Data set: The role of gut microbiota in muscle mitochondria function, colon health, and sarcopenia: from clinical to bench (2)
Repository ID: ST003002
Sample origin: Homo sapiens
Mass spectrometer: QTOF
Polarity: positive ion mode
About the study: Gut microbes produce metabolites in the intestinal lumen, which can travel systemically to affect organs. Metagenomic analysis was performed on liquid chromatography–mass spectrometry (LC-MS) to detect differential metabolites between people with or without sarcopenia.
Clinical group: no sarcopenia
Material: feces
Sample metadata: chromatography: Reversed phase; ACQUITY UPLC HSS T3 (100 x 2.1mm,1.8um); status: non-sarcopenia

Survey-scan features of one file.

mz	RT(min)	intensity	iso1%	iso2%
223.2	10.92	3.2e2	-	-
702.5	10.92	2.5e2	-	-
618.4	10.92	3.0e2	-	-
548.3	10.93	7.4e2	-	-
459.3	10.93	2.7e2	-	-
531.3	10.94	1.7e3	35	-
494.4	10.94	1.2e3	-	-
780.5	10.94	3.5e2	-	-
499.3	10.94	3.5e2	-	-
357.3	10.95	9.1e2	-	-
279.2	10.95	5.9e2	-	-
399.3	10.95	4.6e2	-	-
445.4	10.95	3.4e2	-	-
333.2	10.96	3.2e2	-	-
444.3	10.96	2.4e2	-	-
386.3	10.97	1.4e3	-	-
561.4	10.97	6.5e2	-	-
311.3	10.97	6.3e2	-	-
547.3	10.97	4.2e2	-	-
463.3	10.97	3.6e2	-	-
663.5	10.97	2.8e2	-	-
447.3	10.97	2.3e2	-	-
654.3	10.97	1.0e3	-	-
637.3	10.97	6.9e2	-	-
485.3	10.98	3.3e2	-	-
159.0	10.98	2.6e2	-	-
659.3	10.99	4.3e2	-	-
443.3	11.00	8.6e2	-	-
413.3	11.01	3.2e2	-	-
413.4	11.02	9.4e2	-	-
573.4	11.02	2.7e2	-	-
600.4	11.03	1.3e3	41	-
597.4	11.03	8.5e2	40	-
722.5	11.03	6.8e2	55	-
487.4	11.03	4.2e2	-	-
519.4	11.03	4.0e2	-	-
537.4	11.03	2.4e2	-	-
549.2	11.04	2.3e3	-	-
674.5	11.04	1.5e3	42	-
491.4	11.04	4.2e2	-	-
461.4	11.04	3.5e2	-	-
445.4	11.05	5.1e2	-	-
469.3	11.05	3.9e2	-	-
599.4	11.05	3.3e2	-	-
701.4	11.06	6.5e2	-	-
487.4	11.06	3.8e2	-	-
405.3	11.07	5.3e2	-	-
567.3	11.07	1.6e3	39	-
459.3	11.07	9.4e2	-	-
499.3	11.07	5.3e2	-	-
305.3	11.07	5.0e2	-	-
423.4	11.08	7.5e2	-	-
445.4	11.08	6.3e2	-	-
398.3	11.09	2.9e2	-	-
303.3	11.10	6.0e2	-	-
432.4	11.10	4.5e2	-	-
349.3	11.10	3.1e2	-	-
513.3	11.11	8.6e2	-	-
535.3	11.11	7.7e2	-	-
663.5	11.11	3.9e2	-	-
716.5	11.11	3.8e2	-	-
369.3	11.12	9.0e2	-	-
722.5	11.12	3.8e2	-	-
629.5	11.13	3.4e2	-	-
550.3	11.14	1.2e3	-	-
551.3	11.14	1.0e3	-	-
403.3	11.15	2.3e3	23	-
584.5	11.15	1.3e3	-	-
686.5	11.15	4.0e2	-	-
181.1	11.15	3.4e2	-	-
540.4	11.16	1.9e3	30	-
672.5	11.16	6.3e2	-	-
545.4	11.16	5.6e2	-	-
679.4	11.17	9.9e2	35	-
642.5	11.17	4.1e2	-	-
597.4	11.17	4.3e2	-	-
600.5	11.17	3.4e2	-	-
496.4	11.19	2.2e3	-	-
628.5	11.19	1.0e3	-	-
501.4	11.19	6.7e2	-	-
585.5	11.19	5.2e2	-	-
363.3	11.19	4.3e2	-	-
391.3	11.20	2.8e2	-	-
297.3	11.21	1.8e3	23	-
195.1	11.21	4.2e2	-	-
89.1	11.21	3.2e2	-	-
239.1	11.22	4.0e2	-	-
94.0	11.22	3.2e2	-	-
283.2	11.22	2.6e2	-	-
536.3	11.23	6.3e2	-	-
589.4	11.23	3.4e2	-	-
417.3	11.24	8.5e2	-	-
151.1	11.24	3.5e2	-	-
545.4	11.26	5.8e2	-	-
279.2	11.26	2.5e2	-	-
497.4	11.27	5.4e2	-	-
87.0	11.27	5.1e2	-	-
601.4	11.27	3.1e2	-	-
425.4	11.27	2.6e2	-	-
452.4	11.29	1.9e3	26	-
277.3	11.29	4.5e2	-	-
377.3	11.29	4.0e2	-	-
672.5	11.29	3.6e2	-	-
457.3	11.30	1.2e3	27	-
369.3	11.30	3.4e2	-	-
391.3	11.30	3.2e2	-	-
408.4	11.31	1.2e3	-	-
413.3	11.32	7.8e2	-	-
364.3	11.32	4.8e2	-	-
508.4	11.32	4.4e2	-	-
447.3	11.34	2.2e3	28	-
429.3	11.34	6.2e2	-	-
469.3	11.35	1.2e3	37	-
330.3	11.35	8.1e2	-	-
281.2	11.35	6.4e2	-	-
313.3	11.36	2.3e3	19	-
335.3	11.36	1.9e3	18	-
159.0	11.37	2.8e2	-	-
468.4	11.37	3.8e2	-	-
227.1	11.38	1.0e3	-	-
185.1	11.38	7.1e2	-	-
565.3	11.38	3.6e2	-	-
533.4	11.45	3.2e2	-	-
531.4	11.45	3.0e2	-	-
328.3	11.46	9.5e2	-	-
592.3	11.46	1.5e3	-	-
411.4	11.46	7.3e2	-	-
561.4	11.46	4.5e2	-	-
615.5	11.46	2.5e2	-	-
445.4	11.48	1.2e3	-	-
447.3	11.51	3.8e2	-	-
394.4	11.51	2.8e2	-	-
159.0	11.53	4.3e2	-	-
94.0	11.53	3.8e2	-	-
308.3	11.54	3.6e2	-	-
165.1	11.55	8.9e2	-	-
425.3	11.55	6.3e2	-	-
529.9	11.57	3.6e2	-	-
417.3	11.59	8.4e2	-	-
531.4	11.59	3.1e2	-	-
512.4	11.59	2.5e2	-	-
415.3	11.60	2.4e3	24	-
399.3	11.60	6.1e2	-	-
418.3	11.61	8.8e2	-	-
400.3	11.61	3.3e2	-	-
584.5	11.61	3.1e2	-	-
185.1	11.64	4.7e2	-	-
411.4	11.65	6.2e2	-	-
433.4	11.66	5.9e2	-	-
445.4	11.67	2.1e3	30	-
395.3	11.67	4.8e2	-	-
531.4	11.67	4.6e2	-	-
548.4	11.68	6.8e2	-	-
485.4	11.69	1.6e3	30	-
615.5	11.70	3.4e2	-	-
553.4	11.70	3.1e2	-	-
383.3	11.71	5.0e2	-	-
547.4	11.71	4.9e2	-	-
617.5	11.71	3.5e2	-	-
575.4	11.71	3.3e2	-	-
501.4	11.71	3.1e2	-	-
563.4	11.71	3.3e2	-	-
589.4	11.71	2.7e2	-	-
573.4	11.72	5.6e2	-	-
457.3	11.72	3.7e2	-	-
440.3	11.75	6.4e2	-	-
469.3	11.76	1.2e3	32	-
438.4	11.76	3.4e2	-	-
663.5	11.77	4.3e2	-	-
459.3	11.78	9.7e2	42	-
496.4	11.78	3.0e2	-	-
593.3	11.83	5.4e2	-	-
94.0	11.86	3.5e2	-	-
600.4	11.88	3.3e2	-	-
87.0	11.90	3.5e2	-	-
427.4	11.90	3.1e2	-	-
284.3	11.93	4.1e2	-	-
429.3	11.94	1.3e3	35	-
425.4	11.96	3.0e2	-	-
332.3	11.97	6.0e2	-	-
535.3	12.02	1.1e3	41	-
130.2	12.03	4.4e2	-	-
529.9	12.04	1.1e3	-	-
575.4	12.04	3.1e2	-	-
487.4	12.05	3.9e2	-	-
584.4	12.05	3.8e2	-	-
185.1	12.05	1.6e3	-	-
469.3	12.06	2.2e3	27	20
570.9	12.06	6.1e2	-	-
399.3	12.06	2.5e2	-	-
108.0	12.07	1.3e3	-	-
80.9	12.07	9.5e2	-	-
501.4	12.07	2.9e2	-	-
245.0	12.08	4.9e2	-	-
159.0	12.08	3.9e2	-	-
229.1	12.08	2.9e2	-	-
531.0	12.10	1.0e3	-	-
485.3	12.10	4.0e2	-	-
145.2	12.12	1.2e3	-	-
454.3	12.12	8.9e2	-	-
